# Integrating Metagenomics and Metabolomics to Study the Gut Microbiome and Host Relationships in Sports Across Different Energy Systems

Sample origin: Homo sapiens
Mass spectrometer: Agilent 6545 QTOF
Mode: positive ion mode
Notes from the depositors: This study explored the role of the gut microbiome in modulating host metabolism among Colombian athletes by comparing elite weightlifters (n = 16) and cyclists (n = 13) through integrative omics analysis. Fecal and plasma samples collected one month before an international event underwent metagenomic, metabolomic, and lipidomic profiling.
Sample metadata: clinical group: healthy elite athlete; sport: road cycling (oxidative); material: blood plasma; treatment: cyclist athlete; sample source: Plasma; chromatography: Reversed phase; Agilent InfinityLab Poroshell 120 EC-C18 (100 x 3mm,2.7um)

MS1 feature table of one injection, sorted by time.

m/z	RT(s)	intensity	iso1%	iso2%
67.998	603	1.3e3	-	-
106.086	604	7.3e3	-	-
310.236	604	4.4e3	-	-
243.137	604	1.4e3	-	-
201.128	604	1.4e3	-	-
243.140	605	1.3e3	-	-
344.280	606	4.3e3	28	-
362.246	606	3.4e3	29	-
440.338	607	1.3e3	-	-
158.191	608	1.4e3	-	-
282.280	608	1.3e3	-	-
121.100	610	1.9e3	-	-
492.309	610	1.7e3	-	-
518.325	611	7.7e3	27	-
396.312	611	6.0e3	-	-
1023.237	611	1.3e3	-	-
299.139	612	8.2e3	-	-
585.270	612	6.6e3	-	-
584.262	612	5.2e3	-	-
85.945	612	2.6e3	-	-
583.257	612	1.7e3	-	-
105.070	612	1.5e3	-	-
606.260	613	7.1e3	-	-
119.086	613	6.7e3	-	-
506.265	613	6.2e3	-	-
510.277	613	6.0e3	-	-
415.212	613	5.3e3	-	-
567.227	613	5.3e3	57	-
437.194	613	4.8e3	26	-
635.212	613	4.1e3	-	-
557.198	613	3.8e3	-	-
101.060	613	3.5e3	-	-
431.218	613	3.2e3	-	-
959.570	613	2.6e3	-	-
125.000	613	2.4e3	-	-
111.043	613	1.8e3	-	-
559.199	613	1.7e3	-	-
453.168	613	1.7e3	-	-
813.312	613	1.5e3	-	-
578.266	614	3.4e3	-	-
